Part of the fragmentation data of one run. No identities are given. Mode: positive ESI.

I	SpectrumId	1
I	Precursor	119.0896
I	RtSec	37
#Mass RA
78.983 100

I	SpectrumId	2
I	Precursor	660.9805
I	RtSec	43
#Mass RA
220.887 82
234.969 64
294.035 77
348.996 51
371.922 90
381.973 100
399.080 49
444.083 77
487.222 51
491.899 67
524.765 90
552.979 69
555.015 67
567.055 62
569.050 54
569.527 51
595.458 77
620.008 62

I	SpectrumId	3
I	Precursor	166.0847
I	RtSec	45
#Mass RA
80.979 3
84.958 15
102.969 3
103.055 2
107.046 3
108.055 3
120.079 100
121.083 8
124.087 3
131.048 3
149.967 3
166.083 54

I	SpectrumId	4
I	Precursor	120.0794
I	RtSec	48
#Mass RA
78.984 18
93.010 9
95.951 5
96.991 9
102.090 6
103.055 8
105.047 11
120.079 100

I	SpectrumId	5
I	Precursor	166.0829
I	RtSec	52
#Mass RA
84.958 14
120.079 100
121.080 6
125.984 6
135.973 6
143.994 5
149.058 4
154.967 6
166.086 48

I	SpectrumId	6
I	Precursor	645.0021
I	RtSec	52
#Mass RA
256.839 24
312.207 26
330.977 22
341.061 23
441.266 19
537.773 13
587.804 20
632.468 16
645.006 100

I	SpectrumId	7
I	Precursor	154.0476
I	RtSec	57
#Mass RA
108.047 13
109.107 10
113.006 6
130.985 13
154.049 100

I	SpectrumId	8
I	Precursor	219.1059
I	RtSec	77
#Mass RA
84.957 31
98.971 35
125.916 39
142.084 36
144.061 35
160.092 44
176.928 25
184.091 32
190.042 22
194.938 43
196.914 43
196.941 36
217.103 93
219.106 100

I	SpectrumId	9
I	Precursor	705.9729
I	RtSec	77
#Mass RA
126.053 9
232.915 12
280.893 6
289.917 9
331.874 6
344.042 5
357.062 7
461.049 7
463.860 7
583.675 7
602.005 8
622.646 6
643.938 7
644.010 100
644.998 15
648.538 8
661.801 6
704.024 7

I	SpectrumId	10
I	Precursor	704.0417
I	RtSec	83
#Mass RA
82.941 7
178.998 7
363.856 7
414.943 9
423.866 10
426.887 5
434.007 5
464.837 9
490.687 5
499.126 5
551.651 4
556.246 5
594.429 10
602.012 10
638.006 9
644.009 100
644.812 6
688.715 7

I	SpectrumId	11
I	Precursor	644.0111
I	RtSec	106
#Mass RA
224.996 4
228.903 5
269.048 6
338.838 6
389.889 4
477.063 4
508.769 4
512.903 4
514.891 5
522.979 4
564.932 4
567.428 6
581.255 4
586.985 4
629.183 4
640.992 11
642.062 4
644.015 100

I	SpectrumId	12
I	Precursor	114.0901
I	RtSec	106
#Mass RA
113.033 6
113.964 18
114.090 100
114.114 4

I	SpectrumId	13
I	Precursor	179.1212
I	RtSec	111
#Mass RA
91.055 70
119.047 77
125.964 67
132.106 87
138.087 97
139.083 73
150.009 100
155.973 87
159.941 87

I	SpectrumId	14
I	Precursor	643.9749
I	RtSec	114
#Mass RA
212.912 40
243.086 71
282.112 38
291.855 54
367.933 44
423.870 63
497.997 67
499.012 42
503.736 38
506.995 88
514.654 48
514.843 73
551.875 73
553.014 44
572.617 100
581.082 44
591.984 50
598.916 48

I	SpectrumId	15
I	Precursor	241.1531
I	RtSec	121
#Mass RA
89.058 100
90.065 26
133.083 24
134.089 47
135.089 6
136.103 8
144.955 7
152.103 5
152.150 6
161.013 6
177.114 5
196.097 6
196.128 12
241.152 10

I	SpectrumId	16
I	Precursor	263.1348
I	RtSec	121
#Mass RA
182.021 3
209.890 3
224.793 2
238.972 1
240.798 2
242.733 3
244.013 2
261.128 100
263.137 33

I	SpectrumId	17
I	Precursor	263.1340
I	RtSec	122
#Mass RA
82.073 2
129.068 2
136.933 3
139.054 3
165.837 1
170.858 3
188.010 3
193.061 2
197.021 2
199.112 2
251.071 2
261.130 100
263.134 39

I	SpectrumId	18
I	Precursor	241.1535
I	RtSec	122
#Mass RA
88.887 9
89.058 100
90.063 43
95.086 9
133.085 31
133.952 12
134.085 28
135.089 7
151.097 8
178.112 17
196.124 6
239.138 5

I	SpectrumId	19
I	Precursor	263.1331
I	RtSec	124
#Mass RA
197.079 2
223.078 2
231.031 2
246.082 5
248.003 4
260.106 2
260.880 2
260.973 2
261.131 100

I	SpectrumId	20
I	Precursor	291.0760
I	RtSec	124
#Mass RA
139.077 7
147.045 9
152.981 14
177.042 9
212.926 5
227.197 17
231.123 10
249.970 6
289.087 100

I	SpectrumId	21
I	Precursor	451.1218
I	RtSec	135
#Mass RA
124.999 5
132.932 6
155.072 4
167.073 7
195.057 4
209.911 6
258.932 5
298.045 4
301.269 9
305.026 6
318.204 5
325.825 7
331.171 16
422.947 4
448.061 6
449.099 4
449.163 4
451.121 100

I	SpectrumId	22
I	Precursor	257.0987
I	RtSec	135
#Mass RA
133.086 5
159.014 3
186.068 2
194.151 8
197.999 4
213.067 4
223.089 4
236.093 3
239.129 3
239.151 2
240.108 4
253.057 7
257.098 100

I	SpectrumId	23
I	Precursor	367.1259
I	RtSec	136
#Mass RA
163.026 13
177.058 6
185.041 5
189.043 9
193.016 5
207.052 21
210.083 5
233.070 14
243.094 6
249.104 10
254.909 5
277.091 17
288.280 5
320.199 5
321.118 100
321.202 5
343.024 6
367.122 5

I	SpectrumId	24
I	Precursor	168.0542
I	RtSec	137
#Mass RA
84.960 20
85.967 13
109.063 5
117.038 14
123.086 7
125.982 10
126.043 15
131.032 8
139.048 19
141.080 5
143.997 10
148.055 24
149.021 6
151.098 8
162.986 7
168.054 100

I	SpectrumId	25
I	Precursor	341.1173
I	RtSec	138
#Mass RA
86.003 11
87.044 11
109.100 6
111.041 7
149.008 6
211.088 10
214.116 8
239.088 7
241.094 7
257.112 10
280.119 8
281.070 5
289.152 7
302.056 8
313.098 6
327.052 5
339.237 9
341.118 100

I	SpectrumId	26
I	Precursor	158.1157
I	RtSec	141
#Mass RA
74.930 4
97.064 6
99.078 10
106.983 8
125.000 20
125.058 5
128.945 6
158.116 100

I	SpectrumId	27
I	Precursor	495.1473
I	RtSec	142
#Mass RA
124.116 5
190.902 6
199.108 6
206.074 5
239.074 5
258.108 4
260.115 4
271.029 5
280.813 5
303.129 4
311.139 4
331.167 4
371.056 4
375.207 15
417.707 5
428.948 9
474.781 6
495.148 100

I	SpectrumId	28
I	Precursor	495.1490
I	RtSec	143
#Mass RA
99.986 4
128.014 5
142.935 4
175.148 9
189.115 4
213.063 7
221.067 5
237.056 4
264.913 4
265.101 3
325.109 4
336.061 4
355.012 3
375.190 11
408.187 4
449.065 3
487.815 4
495.149 100

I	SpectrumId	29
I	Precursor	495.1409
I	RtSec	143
#Mass RA
135.100 3
150.056 3
151.078 3
172.096 3
195.064 3
201.024 2
221.091 2
283.108 3
289.042 2
314.844 2
337.159 3
349.180 3
356.203 3
364.985 3
372.163 2
375.195 8
493.143 3
495.147 100

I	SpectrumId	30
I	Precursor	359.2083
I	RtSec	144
#Mass RA
87.042 8
89.059 18
103.038 77
133.085 24
147.056 13
175.095 11
191.091 21
235.115 11
279.146 13
283.171 21
284.159 9
295.172 12
314.963 8
323.085 9
323.167 100
324.170 38
341.183 61
342.179 29

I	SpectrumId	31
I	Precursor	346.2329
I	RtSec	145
#Mass RA
87.044 1
89.059 40
90.061 2
133.085 47
134.090 3
177.111 21
178.113 2
195.128 1
221.137 2
222.138 1
239.149 2
240.152 1
283.175 2
327.200 100
328.203 30
329.202 4
344.226 6

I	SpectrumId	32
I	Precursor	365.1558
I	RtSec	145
#Mass RA
105.068 2
124.018 1
175.060 2
183.931 1
189.040 2
208.053 1
214.981 1
242.997 1
275.120 1
299.100 2
306.165 3
307.145 1
357.956 1
357.995 1
363.091 1
363.162 92
363.212 1
365.157 100

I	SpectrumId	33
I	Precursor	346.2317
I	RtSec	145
#Mass RA
89.059 40
90.062 2
133.085 36
134.088 4
177.111 17
178.115 2
221.136 5
239.146 3
265.166 1
283.173 3
309.191 1
327.200 100
328.203 27
329.206 6
344.226 7

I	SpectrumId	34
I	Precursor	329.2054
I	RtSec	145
#Mass RA
87.044 3
89.059 90
90.063 5
91.064 1
107.068 2
131.069 1
133.085 100
134.087 8
177.111 40
178.118 3
195.122 2
221.137 7
239.148 7
283.172 8
284.175 2
309.188 1
327.199 83
329.203 2

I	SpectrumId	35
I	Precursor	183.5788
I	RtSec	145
#Mass RA
97.968 12
104.020 10
105.931 10
113.959 8
114.961 14
124.029 11
125.034 9
126.044 47
127.045 17
137.002 13
139.051 73
141.955 18
145.017 13
148.055 30
155.979 11
161.010 10
161.063 100
174.965 10

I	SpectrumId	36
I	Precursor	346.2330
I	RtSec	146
#Mass RA
89.059 32
90.062 2
133.085 35
134.088 3
177.111 17
178.115 2
195.121 1
221.138 5
239.147 3
283.175 4
327.200 100
328.203 27
329.206 5
344.227 8

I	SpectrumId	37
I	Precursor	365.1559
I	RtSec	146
#Mass RA
305.155 11
306.158 3
363.162 100
365.156 40

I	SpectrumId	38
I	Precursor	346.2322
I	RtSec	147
#Mass RA
89.059 46
90.062 2
133.085 45
134.088 4
177.110 18
178.114 3
221.135 6
239.146 4
283.174 3
309.187 1
327.200 100
328.203 30
329.206 7
344.229 5

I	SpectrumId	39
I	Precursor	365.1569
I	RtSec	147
#Mass RA
305.155 9
306.160 2
363.161 100
365.158 11

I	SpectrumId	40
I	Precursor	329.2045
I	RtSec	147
#Mass RA
87.045 2
89.059 83
90.063 7
107.067 3
133.085 99
134.087 9
135.097 2
151.094 2
177.110 34
178.111 7
179.116 2
195.120 2
221.140 7
239.144 3
240.154 3
283.173 5
309.195 3
327.200 100

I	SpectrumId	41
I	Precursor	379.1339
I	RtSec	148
#Mass RA
81.035 3
159.009 4
159.033 4
171.018 4
177.129 5
186.067 5
207.057 5
227.108 4
233.067 6
277.091 4
306.022 5
309.061 4
319.136 12
321.056 4
354.198 4
377.080 8
377.139 100
379.131 62

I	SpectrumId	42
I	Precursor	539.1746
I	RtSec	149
#Mass RA
112.051 8
133.085 6
151.005 6
239.083 10
243.108 6
261.129 7
268.103 8
275.213 8
276.079 6
281.080 7
331.210 7
419.229 9
439.185 16
440.515 6
487.173 7
492.588 7
521.239 8
539.177 100

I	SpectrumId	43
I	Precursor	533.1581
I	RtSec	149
#Mass RA
125.057 4
125.939 4
135.113 4
149.089 4
258.193 5
277.097 5
306.882 5
338.869 6
393.206 7
437.160 6
437.235 100
438.239 21
446.544 7
450.139 4
451.219 4
454.227 4
513.255 4
533.151 26

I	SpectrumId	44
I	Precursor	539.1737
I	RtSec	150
#Mass RA
147.102 3
158.907 3
171.064 4
215.091 3
239.042 3
244.152 3
282.854 3
330.848 3
365.881 3
419.231 9
437.239 5
438.239 3
439.236 6
440.256 4
523.244 3
536.599 3
537.068 3
539.174 100

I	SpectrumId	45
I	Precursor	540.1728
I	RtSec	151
#Mass RA
109.004 26
204.045 20
243.125 16
287.144 14
319.000 21
329.076 20
344.131 26
372.863 18
375.087 15
392.846 16
419.221 100
420.232 19
425.954 16
523.261 38
537.396 18
538.071 19
538.190 19
538.312 16

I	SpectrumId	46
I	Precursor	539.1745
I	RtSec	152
#Mass RA
153.035 11
237.029 7
303.129 12
305.147 8
320.969 10
365.024 7
367.120 9
372.167 11
375.196 16
419.157 16
419.242 8
438.237 8
461.103 9
474.839 8
481.969 7
519.211 7
523.206 8
539.173 100

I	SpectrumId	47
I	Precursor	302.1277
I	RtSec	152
#Mass RA
124.108 15
130.046 28
144.069 23
192.868 20
194.936 17
203.032 21
205.113 19
238.872 15
255.067 15
264.251 24
269.170 26
279.988 27
280.065 30
302.126 100

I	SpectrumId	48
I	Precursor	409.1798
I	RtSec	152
#Mass RA
190.980 1
225.066 1
232.917 1
240.867 1
250.924 1
277.120 2
310.171 1
345.212 2
350.103 1
351.909 1
358.104 1
362.814 1
363.159 1
365.170 1
389.173 1
407.188 100
409.181 32

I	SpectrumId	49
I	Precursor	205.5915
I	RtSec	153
#Mass RA
120.043 9
124.995 23
126.041 8
139.049 13
141.097 14
145.009 6
148.055 19
151.118 6
161.010 8
161.063 76
163.026 13
181.033 7
182.034 6
182.080 9
182.844 8
183.076 100
189.041 28
204.078 8

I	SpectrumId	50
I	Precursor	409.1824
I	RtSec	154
#Mass RA
349.185 10
350.181 1
407.188 100
409.183 50

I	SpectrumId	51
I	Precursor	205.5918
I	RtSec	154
#Mass RA
89.058 7
92.047 6
126.048 7
139.049 26
141.943 9
145.017 22
147.049 9
149.131 7
161.063 100
174.070 7
177.040 12
181.046 7
183.034 13
183.076 78
188.160 7
188.795 7
189.042 20
194.012 8

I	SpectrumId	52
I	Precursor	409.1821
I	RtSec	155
#Mass RA
349.184 12
350.191 3
407.127 2
407.188 100
409.184 16

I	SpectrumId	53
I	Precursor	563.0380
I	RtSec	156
#Mass RA
197.112 2
250.116 2
255.123 2
271.023 2
273.024 3
293.012 100
293.137 2
294.011 11
295.013 7
311.010 2
334.718 3
345.000 2
400.993 2
401.017 3
481.265 13
482.255 2
505.202 2
557.159 2

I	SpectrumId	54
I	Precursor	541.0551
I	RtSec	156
#Mass RA
108.041 1
109.043 1
116.025 2
156.011 36
157.015 2
158.006 3
177.976 1
270.947 1
270.976 1
271.031 100
271.112 2
272.034 11
273.029 3
289.959 1
354.223 1
459.286 4
460.287 1
497.062 1

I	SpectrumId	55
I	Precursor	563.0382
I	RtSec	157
#Mass RA
108.047 5
129.066 2
156.010 4
271.028 4
292.133 2
292.687 2
293.013 100
294.013 8
295.015 6
295.153 2
309.159 2
311.021 2
416.906 2
419.733 2
481.263 26
482.260 11
541.774 2
548.025 2

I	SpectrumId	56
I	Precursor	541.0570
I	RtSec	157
#Mass RA
108.043 6
131.070 2
156.011 43
166.980 2
189.066 2
246.048 2
251.066 2
270.951 2
271.030 100
272.039 15
273.029 6
273.076 2
326.982 2
331.173 2
442.908 2
459.281 9
460.290 3
507.177 2

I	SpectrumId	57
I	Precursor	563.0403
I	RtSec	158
#Mass RA
179.030 3
193.004 3
273.102 4
293.012 100
294.008 11
295.008 14
301.127 4
314.994 4
327.205 5
331.003 4
338.260 4
463.309 4
465.227 4
481.269 28
482.260 13
484.258 4
500.090 3
517.977 5

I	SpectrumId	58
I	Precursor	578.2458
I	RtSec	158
#Mass RA
103.995 9
140.067 7
250.190 7
293.015 8
297.048 12
298.894 6
308.982 8
321.184 6
337.216 8
463.244 9
471.900 7
481.115 8
481.262 100
482.264 12
490.482 7
495.236 7
497.245 6
503.249 7

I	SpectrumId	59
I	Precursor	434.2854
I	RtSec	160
#Mass RA
87.043 1
89.059 28
90.062 2
133.085 34
134.088 3
177.111 20
178.114 1
221.137 6
265.163 3
283.174 1
309.189 2
327.200 3
371.227 4
415.253 100
416.256 25
417.258 5
432.280 36
434.283 2

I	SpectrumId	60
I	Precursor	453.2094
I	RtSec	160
#Mass RA
147.109 1
199.098 1
223.103 1
230.096 1
231.079 1
261.134 1
320.831 1
349.177 1
359.254 1
389.918 1
393.215 1
414.158 1
425.002 1
450.844 1
451.214 66
453.209 100

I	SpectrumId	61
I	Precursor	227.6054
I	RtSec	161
#Mass RA
100.988 13
112.054 10
126.039 10
139.051 12
141.959 8
145.017 24
148.053 8
152.947 6
161.063 40
163.028 27
168.087 7
175.119 13
183.078 76
189.039 31
205.092 100
206.088 7
207.053 52
224.902 6

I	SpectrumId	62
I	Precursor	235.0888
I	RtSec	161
#Mass RA
116.959 8
124.028 13
138.031 20
147.036 6
151.042 9
158.974 6
160.042 29
161.066 8
172.989 7
183.069 7
193.016 10
193.074 6
201.867 6
202.111 5
203.002 8
205.011 19
216.111 8
235.089 100

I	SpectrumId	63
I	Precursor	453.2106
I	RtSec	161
#Mass RA
393.210 12
394.208 1
395.222 1
451.214 100
453.210 67

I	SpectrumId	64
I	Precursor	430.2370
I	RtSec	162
#Mass RA
87.043 2
89.059 38
103.039 2
131.069 1
133.085 40
134.088 1
177.111 17
221.136 6
265.165 3
283.175 1
309.191 2
327.199 3
371.227 3
415.253 100
416.256 10

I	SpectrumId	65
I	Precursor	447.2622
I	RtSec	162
#Mass RA
87.043 4
89.059 14
103.038 31
131.068 3
133.085 23
147.064 5
177.111 16
191.088 8
221.137 5
235.117 11
279.143 3
323.169 3
383.226 6
393.210 4
411.216 5
429.232 100
430.234 23
447.265 12

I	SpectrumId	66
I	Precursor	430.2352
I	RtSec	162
#Mass RA
87.043 2
89.059 36
103.038 4
131.068 1
133.085 39
134.088 2
175.095 2
177.111 17
178.113 2
221.138 6
265.163 3
283.175 1
309.191 1
327.199 3
371.229 3
397.246 1
415.253 100
416.256 11

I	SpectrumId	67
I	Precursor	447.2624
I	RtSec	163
#Mass RA
87.043 6
89.059 19
103.038 27
131.069 4
133.085 23
147.064 6
177.111 10
191.089 6
221.137 6
235.114 8
279.142 5
323.169 4
383.226 4
393.208 5
411.222 4
429.232 100
430.235 24
447.262 10

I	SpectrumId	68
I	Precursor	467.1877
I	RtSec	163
#Mass RA
175.978 4
199.886 4
201.047 4
228.077 4
251.088 5
259.834 5
261.991 3
277.091 6
291.098 4
368.979 4
374.105 6
405.135 5
407.183 13
409.175 4
423.094 4
428.186 4
465.193 100
467.186 58

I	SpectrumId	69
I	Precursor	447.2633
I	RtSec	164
#Mass RA
87.045 5
89.058 16
103.037 30
131.069 5
133.085 24
147.063 6
163.095 4
175.094 5
177.109 10
191.090 9
221.134 4
235.115 5
383.226 4
393.205 6
411.220 4
429.232 100
430.237 17
447.259 12

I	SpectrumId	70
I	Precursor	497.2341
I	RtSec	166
#Mass RA
140.064 1
144.934 1
180.978 1
253.044 1
270.869 1
289.011 2
349.186 1
363.161 2
368.145 1
393.158 1
393.189 1
413.855 2
456.266 1
474.874 1
489.101 1
495.026 2
495.242 62
497.235 100

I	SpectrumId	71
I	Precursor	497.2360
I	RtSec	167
#Mass RA
162.059 1
177.110 1
230.115 1
275.100 1
279.020 1
287.145 1
288.146 1
310.180 1
379.124 1
395.131 1
419.240 1
435.094 1
437.240 2
438.225 1
447.508 1
495.160 1
495.240 67
497.234 100

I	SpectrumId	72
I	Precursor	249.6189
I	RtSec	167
#Mass RA
101.114 9
117.040 9
126.042 11
145.018 71
161.064 18
163.027 43
183.048 13
183.073 8
189.042 59
196.084 20
205.092 46
207.055 51
215.053 9
218.096 11
225.071 9
227.105 100
228.105 11
233.069 78

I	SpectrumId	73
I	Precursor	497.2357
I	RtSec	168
#Mass RA
437.234 9
438.237 2
495.097 1
495.242 100
497.236 40

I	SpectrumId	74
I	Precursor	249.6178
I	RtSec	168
#Mass RA
89.057 9
139.049 13
145.015 25
152.060 7
161.066 11
163.028 24
173.053 7
173.943 7
174.069 9
183.079 7
189.043 11
190.045 11
205.091 28
207.052 61
218.060 10
227.102 100
233.070 23
235.070 7

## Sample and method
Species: Homo sapiens
MS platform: maXis
Study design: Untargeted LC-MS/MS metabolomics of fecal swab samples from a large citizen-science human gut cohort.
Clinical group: healthy
Extract: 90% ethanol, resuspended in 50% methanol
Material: feces
Study: AmericanGut3K dataset
Tags: Fecal
